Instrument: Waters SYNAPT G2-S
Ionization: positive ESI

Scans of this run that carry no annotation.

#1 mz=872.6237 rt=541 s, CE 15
strong (>30%): 70.0647 84.0816 86.0959 111.9813 120.0815 122.9511 129.1027 710.7994 788.0577 801.7927 822.8910 825.7717 828.2718 829.1616 839.8467 840.8375 841.0341 847.6150 857.8752 859.1268 864.7405 864.9626 865.7554 865.9503 866.0769 866.1041 867.9301 870.1081

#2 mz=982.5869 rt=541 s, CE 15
strong (>30%): 86.0964 796.5795 834.1208 847.4607 850.3069 871.4579 880.3146 897.0197 899.7789 913.5815 922.2554 927.6742 928.4418 929.0777 931.0683 931.3167 935.8884 943.6771 945.0754 946.5539 948.7514 952.6115 961.5492 963.2927 964.5063 965.6216 972.7772 976.2012

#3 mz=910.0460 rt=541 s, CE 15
strong (>30%): 129.1034 760.2912 766.4429 768.8262 795.9105 813.1927 814.9677 837.2542 844.7715 858.5969 864.0020 864.6642 870.3683 871.6302 873.1651 880.1555 880.2023 881.2170 882.6341 883.5692 894.2107 899.5693 899.9320 901.8901 904.2925 905.0071 905.3687 907.3099

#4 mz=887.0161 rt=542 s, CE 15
strong (>30%): 138.9189 251.8333 740.7320 768.1660 781.9769 789.9956 808.8130 814.9933 816.0587 833.1835 834.0129 835.1696 841.9182 842.8331 845.6979 853.4328 853.6954 858.7217 862.7615 865.5560 867.0227 870.2692 875.1890 878.4320 879.5759 883.7254 884.8602 884.9253

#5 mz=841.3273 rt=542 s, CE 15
strong (>30%): 86.0960 120.0805 129.1022 136.0755 496.2390 631.4049 662.9525 700.3836 717.4252 743.7980 768.8882 772.7809 781.5244 795.1227 799.8939 802.7089 815.9228 818.9150 821.2001 825.3022 826.9460 827.7846 830.0160 837.3151 838.1146 838.9478 839.3271 839.8110

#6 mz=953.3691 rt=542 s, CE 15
strong (>30%): 84.0807 86.0966 207.2512 699.4255 739.6900 793.9645 812.0651 821.2417 872.3116 881.8300 884.9585 897.2062 906.4146 925.3228 935.3823 939.4191 939.9009 941.3390 941.6910 942.1111 942.8538 944.9012 945.7064 946.9400 947.0452 948.9692 950.4379 953.3690

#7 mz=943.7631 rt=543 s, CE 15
strong (>30%): 129.1021 136.0750 704.8384 729.8491 763.5312 769.0908 803.7784 804.8467 811.7289 829.7644 835.2413 845.4885 885.6166 890.7795 892.0621 893.4689 910.8118 920.8364 921.3366 921.7914 926.6266 930.1639 934.5562 936.9428 938.0956 939.5288 939.7057 941.2243

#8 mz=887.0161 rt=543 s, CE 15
strong (>30%): 84.0812 86.0965 120.0804 129.1012 136.0749 663.8561 730.6788 751.1046 751.7699 758.7668 761.9478 784.4036 823.0709 825.4380 828.1344 834.0223 836.6616 844.3839 846.5003 850.2478 850.4919 852.4370 857.2745 857.5543 865.7759 866.6514 873.3898 884.4432

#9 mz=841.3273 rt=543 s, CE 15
strong (>30%): 84.0804 86.0962 120.0810 129.1030 136.0755 389.7684 520.5347 743.2907 751.3746 752.9518 753.7130 770.4156 774.5172 775.3318 778.9058 780.8522 787.8613 813.3846 813.4576 816.6217 820.0920 824.9941 826.3094 827.9017 827.9173 827.9852 829.0906 839.5982

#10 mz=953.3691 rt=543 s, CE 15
strong (>30%): 757.4454 784.2409 902.5956 921.5248 929.9545 940.5858 941.9548 945.4553 949.7816 950.5796 951.3959 953.3695
medium (5-30%): 129.1016 751.9410 753.9469 762.4255 817.4464 859.9329 879.9413 920.8844 921.8745 925.4137 936.6816 937.6653 947.0789 949.0854 949.9397 951.4233

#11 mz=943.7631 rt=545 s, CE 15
strong (>30%): 70.0643 689.7736 750.5935 753.6052 813.2640 853.2545 853.2953 855.5989 873.6713 877.0729 884.0019 895.6799 898.0255 908.1330 913.8925 919.0680 920.1900 920.9963 927.6495 928.4458 931.0403 935.4760 936.0651 937.7668 939.0650 939.5435 941.7219 942.1113

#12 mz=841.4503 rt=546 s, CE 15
strong (>30%): 50.0471 54.0257 63.0160 71.9605 86.0965 86.9760 92.9889 93.8947 99.1237 112.9130 120.0806 129.1025 131.0727 141.9823 146.0620 168.2184 321.2913 718.0002 747.8895 792.6183 792.7201 812.8941 820.2210 822.0563 823.2175 827.2888 833.0612 833.2059

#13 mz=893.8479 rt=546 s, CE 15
strong (>30%): 84.0807 86.0964 120.0806 129.1019 136.0749 626.6879 759.4200 788.9413 792.8284 824.4965 827.9147 840.0392 851.6291 852.4340 853.3278 862.5930 866.5465 879.6729 886.3556 888.9376 891.4646 891.6504 891.7764 892.0162 892.0807 893.8512
medium (5-30%): 872.5204 873.2701

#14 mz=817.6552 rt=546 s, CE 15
strong (>30%): 86.0954 120.0824 129.1019 136.0752 670.2263 686.5002 691.1678 692.5096 697.2308 713.1673 715.1224 731.6070 742.1568 745.0664 752.2985 775.5070 780.1597 784.6378 784.9044 795.0624 800.4111 802.2576 803.2171 805.6281 806.8950 808.0169 808.4349 811.5394

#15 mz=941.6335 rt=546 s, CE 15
strong (>30%): 659.6366 674.3458 713.8633 769.8251 780.4014 804.9625 840.5907 842.3558 850.3518 876.3989 886.3825 896.8433 910.1487 913.6506 915.9907 916.5570 923.5311 926.6087 927.0346 929.9951 932.3749 932.3994 932.5793 935.5137 939.0417 939.4719 939.6951 939.8334

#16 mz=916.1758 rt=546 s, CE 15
strong (>30%): 745.0657 833.7728 857.0787 858.4457 866.5082 882.4912 884.9437 885.2009 901.5611 903.4366 908.9783 909.9222 910.4794
medium (5-30%): 636.9812 758.5997 781.9236 839.5266 867.3060 876.4583 876.6121 877.4634 882.8347 883.2798 893.2047 904.8958 908.2236 913.2391 914.1830

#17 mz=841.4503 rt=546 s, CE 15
strong (>30%): 84.0448 84.0814 86.0967 120.0821 129.1012 136.0760 619.5838 637.6540 656.9598 698.4578 730.3163 746.3296 749.6889 764.5575 779.8300 797.2668 806.6038 807.0062 808.9706 815.7345 816.9896 820.5510 825.9584 829.1626 830.3761 830.4258 830.5036 835.2634

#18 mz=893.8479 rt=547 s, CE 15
strong (>30%): 84.0808 86.0962 129.1018 136.0744 757.7068 796.7098 800.7610 811.9809 836.5748 837.7966 849.3475 850.9656 859.9026 869.8032 873.0967 879.5787 880.7062 882.0955 887.9895 889.9370 890.1304 890.5153 890.6261 891.0908 891.7761 891.9053 892.0294 893.8468

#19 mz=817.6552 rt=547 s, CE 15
strong (>30%): 70.0647 84.0799 86.0962 120.0803 129.1013 648.5136 650.1004 684.5390 684.8450 693.2887 696.5380 722.4073 722.4950 729.6323 734.6481 737.9437 759.9392 772.8045 774.6365 781.9125 785.6962 796.5463 800.9515 801.9726 803.0239 808.3147 812.5336 814.0440

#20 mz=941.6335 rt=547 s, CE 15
strong (>30%): 789.2449 826.4489 854.1613 858.6640 858.9778 874.7756 876.2627 876.3925 880.6584 885.8644 902.5929 903.3687 903.3974 904.3287 907.6326 909.8389 911.4028 914.4009 925.4181 927.7648 929.0190 930.6141 936.9789 937.5752 937.7133 938.2755 939.3808 939.4783

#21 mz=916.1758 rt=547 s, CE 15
strong (>30%): 120.0791 136.0765 655.8194 795.5397 816.4898 819.5218 820.9482 827.0305 847.6743 856.4431 862.8960 863.0569 863.1224 865.9616 866.9575 873.7155 877.4346 877.6157 882.4413 888.0166 890.2755 893.1848 894.5375 903.4965 904.0545 908.3557 908.6074 914.3285

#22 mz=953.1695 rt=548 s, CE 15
strong (>30%): 57.0116 58.0357 58.9454 69.8785 112.0576 143.8461 795.5905 800.8767 818.4398 832.7742 841.5540 860.2341 881.3345 882.8504 892.5203 898.7090 898.8511 904.7510 916.7836 920.1865 920.3827 932.5934 933.8780 935.5065 936.7559 946.7519 951.2895
medium (5-30%): 199.9783

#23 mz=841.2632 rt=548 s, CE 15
strong (>30%): 84.0802 86.0967 120.0796 129.1020 129.1054 130.0666 136.0774 187.1430 621.0872 673.6405 712.4459 717.9309 741.8793 756.0260 787.3866 790.9780 813.7444 814.3441 815.1245 815.2914 816.0523 824.9972 825.0540 825.7568 826.3055 830.7939 834.4554 836.1532

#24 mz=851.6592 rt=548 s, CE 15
strong (>30%): 84.0803 86.0961 120.0814 136.0758 140.1246 709.9707 768.0858 776.9578 778.5546 783.1431 787.5642 797.5161 799.2643 802.8494 806.0237 807.0439 819.2158 823.1723 823.4203 825.4254 827.3896 830.7093 833.0053 835.3378 841.4445 846.9343 847.4211 850.0736

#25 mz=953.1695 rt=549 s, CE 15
strong (>30%): 70.0655 120.0799 129.1018 820.5610 824.9917 841.9789 871.1916 899.5657 903.9427 906.6253 912.6306 923.1600 924.4788 929.9598 931.2667 935.8059 936.4819 936.7273 937.2565 940.2985 940.4520 940.8943 942.4294 942.7430 946.4200 949.5087 951.1622 953.1682

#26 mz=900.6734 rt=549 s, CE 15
strong (>30%): 84.0791 120.0811 129.1030 136.0759 163.9818 722.4230 756.6732 787.4348 794.9565 799.4060 807.0975 810.6786 840.7744 844.4332 848.6633 857.4637 874.1618 875.1506 875.9409 878.8802 881.5829 884.4949 885.0718 887.7521 890.2021 896.2286 898.1795 898.6436

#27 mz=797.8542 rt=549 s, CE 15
strong (>30%): 70.0639 84.0808 86.0960 110.0714 120.0793 129.1022 136.0748 152.1441 201.1237 543.0886 614.0685 629.5959 655.1538 703.3560 739.1376 741.6049 742.8388 748.5189 751.6005 757.2397 759.9597 762.5547 763.5013 765.0817 774.1385 777.4037 782.6588 792.5085

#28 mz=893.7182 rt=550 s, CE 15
strong (>30%): 67.0703 93.0749 96.8962 129.1021 221.9097 508.9518 763.3396 783.1818 806.1938 811.1354 819.9098 834.0353 835.6299 838.5959 839.6382 844.7904 853.7921 858.3227 865.3762 870.6336 878.4760 882.5994 886.0010 887.8210 888.5914 890.5154 890.9662 893.7101

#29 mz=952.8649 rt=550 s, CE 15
strong (>30%): 86.0957 120.0811 129.1015 136.0761 793.0183 810.0432 824.4961 847.0919 851.0406 866.1055 874.4920 924.9553 925.8782 925.9769 927.9664 931.3050 932.8527 933.3777 938.5001 938.6053 938.7903 940.6169 943.9675 945.1742 945.4160 947.0793 950.0170 950.1807

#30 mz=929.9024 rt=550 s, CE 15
strong (>30%): 70.0650 129.1026 136.0751 760.9929 811.6039 865.3953 875.8086 879.1064 883.7330 883.9008 884.5731 893.9516 909.1349 910.4888 912.4381 913.3555 914.3926 916.0991 918.0142 918.4957 921.9803 922.4381 922.6533 923.0029 924.2417 925.5596
medium (5-30%): 850.3245 884.0659

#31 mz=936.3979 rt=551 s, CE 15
strong (>30%): 120.0807 136.0754 674.7067 750.6202 793.7997 800.2568 804.3658 836.8307 841.7267 844.9685 853.1586 854.4655 857.0942 867.8319 868.5853 876.5389 880.9213 882.5298 885.8934 894.3517 911.6824 922.0370 926.9397 929.1389 930.4348 932.4298 932.4758 933.7606

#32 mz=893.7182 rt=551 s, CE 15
strong (>30%): 84.0811 129.1037 705.6387 726.1346 729.4813 746.2554 749.3530 753.6460 762.3403 795.1228 807.4921 824.9966 827.8848 841.9828 844.0792 860.1299 867.3113 871.5125 877.7769 888.1561 889.5098 891.7153
medium (5-30%): 811.6536 868.9674 871.0432 878.9891 881.3662 882.5263

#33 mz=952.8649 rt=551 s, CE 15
strong (>30%): 86.0969 120.0817 697.8687 814.6112 848.8547 883.7068 887.2249 896.0837 920.9313 922.4797 925.6710 926.0898 929.5671 935.6498 936.6696 937.9603 943.0015 946.5749 947.1382 948.2027 950.4817
medium (5-30%): 129.1023 136.0765 806.0874 840.4102 936.3142 947.2940 950.1620

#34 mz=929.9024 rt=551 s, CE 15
strong (>30%): 86.0969 129.1029 652.5269 764.9755 767.2399 776.8302 820.8538 822.0899 828.7430 857.2504 862.6981 880.8820 884.7171 886.9223 891.7877 895.1292 906.5267 909.4767 910.4599 912.7537 916.0101 916.7654 918.9274 919.5010 921.2530 921.5315 923.9427 926.6566

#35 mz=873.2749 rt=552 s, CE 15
strong (>30%): 84.0796 86.0967 120.0809 136.0755 743.3389 750.8110 761.1473 777.3571 788.1819 800.3145 801.2880 806.6274 811.6061 814.8759 830.1183 836.9541 837.4287 837.8145 838.2331 845.7885 846.5569 852.5395 855.5534 857.4713 865.4522 865.6490 868.1885 871.5328

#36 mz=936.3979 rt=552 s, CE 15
strong (>30%): 663.2499 829.8758 885.3803 902.6840 921.5324 929.2129
medium (5-30%): 86.0959 120.0819 765.2449 780.0467 789.6943 790.0899 790.1996 804.8897 806.9503 837.8695 849.9697 851.4838 863.4000 866.7846 874.4551 876.7704 878.3010 899.9347 905.1916 912.0133 931.6952 931.8218

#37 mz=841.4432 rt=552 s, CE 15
strong (>30%): 52.0615 63.0322 64.0402 69.0693 76.9499 78.9816 84.0812 86.9346 95.0727 98.1323 101.8582 129.1031 140.1695 169.9019 210.1698 264.1873 652.2422 683.0119 700.8105 757.2576 764.6393 803.5856 806.1355 806.8995 827.3743 828.0359 833.0038 836.7343

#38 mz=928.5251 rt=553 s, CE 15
strong (>30%): 129.1012 747.2646 788.4012 822.8397 841.9471 842.4465 851.0062 851.5646 868.8379 877.0110 882.9139 885.8550 885.9427 897.9530 898.4483 901.0666 903.1779 923.0721 926.0633
medium (5-30%): 120.0808 147.9086 809.0168 855.9250 878.9047 886.7040 908.3978 915.9588 926.3163

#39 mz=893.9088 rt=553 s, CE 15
strong (>30%): 84.0802 86.0962 129.1017 717.9302 775.8972 796.6195 816.2582 834.4301 838.2518 858.5041 862.1871 863.9995 869.6889 869.8227 878.2007 878.2181 879.3857 880.7241 881.8427 883.2794 885.3181 887.2571 887.3231 890.7968
medium (5-30%): 631.4048 848.5081 853.8161 883.8320

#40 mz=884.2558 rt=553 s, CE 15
strong (>30%): 72.0816 86.0954 129.1016 642.6548 682.3378 724.6714 735.6489 761.4052 780.4800 791.1839 798.1151 807.8932 813.4802 816.8687 817.3020 818.6585 824.3991 844.7906 847.7468 848.7212 855.1580 858.9814 859.3779 860.4879 863.2108 866.5388 874.8533 878.0904

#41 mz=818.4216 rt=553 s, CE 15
strong (>30%): 84.0438 84.0809 86.0960 129.1019 557.8255 649.2440 675.1234 683.4582 710.1628 739.5065 749.6625 752.3958 767.5335 772.9210 774.8528 776.9653 781.6547 783.6338 785.7894 790.2382 797.2444 798.4498 800.9579 802.2698 804.1461 811.0208 814.7696 816.0298

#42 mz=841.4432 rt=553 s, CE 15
strong (>30%): 84.0446 84.0807 86.0957 110.0702 120.0813 129.1014 136.0764 550.3282 651.1263 680.6666 683.0976 699.3811 742.5768 747.3245 769.2875 782.5588 807.0806 814.9119 817.8015 817.9925 824.6796 824.9912 826.1797 831.2669 834.0071 834.9199 838.8448 838.9161

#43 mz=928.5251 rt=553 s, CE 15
strong (>30%): 129.1023 220.8849 643.1850 651.6069 698.7930 753.5392 784.3295 791.9930 813.6381 816.4211 832.6960 840.9822 841.4463 855.4725 870.7520 899.0994 901.5220 902.2877 902.9703 906.6149 912.5747 916.0464 920.4800 925.2952
medium (5-30%): 702.1329 765.1356 828.8993 892.0566

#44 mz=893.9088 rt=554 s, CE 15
strong (>30%): 84.0801 120.0813 129.1018 767.7972 788.4012 797.5928 802.9215 830.3308 853.7666 864.7204 871.0613 878.6085 890.8615 891.7616 893.9047
medium (5-30%): 86.0968 719.7920 831.3282 843.4981 847.5522 864.4610 878.2570 882.7637 886.9440 888.9470 890.0270 890.0589 891.9682

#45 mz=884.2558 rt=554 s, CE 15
strong (>30%): 86.0956 136.0761 280.0556 695.0309 720.3761 761.2925 766.1398 777.1741 784.3990 792.8013 796.1281 800.4567 807.3314 817.2696 828.7323 832.7137 845.7574 851.6693 855.8386 860.2274 860.3140 865.5439 868.1946 869.7989 872.1232 873.7545 875.7349 876.9444

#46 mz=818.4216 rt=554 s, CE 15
strong (>30%): 84.0807 86.0956 129.1024 537.2280 641.9115 654.6443 688.4894 727.6742 732.5662 740.3317 742.8079 744.3738 762.7826 777.8361 781.7229 784.6278 785.8256 790.6179 790.9844 791.8402 792.4047 798.6426 801.7242 802.0158 808.1606 809.0049 810.5832 812.1511

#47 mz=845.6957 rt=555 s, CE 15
strong (>30%): 55.9698 62.9577 68.0014 72.8987 77.0804 79.0239 90.0039 102.9257 106.9748 124.0270 124.0586 124.9152 127.9484 141.0820 175.9446 537.3430 654.5919 760.6594 774.0004 802.3632 808.8708 812.9250 818.0889 818.4709 819.2144 819.2839 824.4845 835.1246

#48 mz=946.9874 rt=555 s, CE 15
strong (>30%): 84.0810 803.0347 815.1984 820.9865 822.8352 842.6829 869.2204 888.3253 890.5620 890.7465 891.6955 892.2381 911.8425 912.4393 925.4515 927.7067 928.4392 932.3199 933.8276 935.1691 937.1839 939.2592 941.9541 942.4390 943.1715 943.6799 943.8708 944.8458

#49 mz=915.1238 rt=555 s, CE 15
strong (>30%): 120.0809 129.1011 654.0296 688.3611 752.0919 787.3474 789.3292 822.3209 827.0744 829.9400 830.1304 849.4537 857.0026 882.5711 883.9106 884.9235 886.3465 887.6919 889.2205 895.7866 900.9395 901.2504 904.1923 906.1094 907.3119 909.9849 912.3608 912.7923

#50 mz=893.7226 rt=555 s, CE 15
strong (>30%): 86.0960 120.0815 129.1016 717.9343 750.5931 774.3256 782.6494 783.0650 800.8910 802.0536 807.3010 811.8976 812.2103 840.9012 851.6295 862.2790 862.8928 863.9359 868.6581 871.1460 879.6038 882.7749 885.4563 885.5458 889.8434 890.0930 890.5167 891.6028

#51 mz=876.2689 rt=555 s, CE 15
strong (>30%): 120.0823 129.1017 668.4966 709.3111 727.7589 785.6365 798.6060 799.2452 806.7233 840.7191 843.8126 861.4247 867.0682 871.0110 871.8332 872.1301
medium (5-30%): 628.1307 778.8697 809.1290 838.8362 841.1179 843.3621 845.2386 850.0369 861.7635 863.7614 867.8535 870.0955
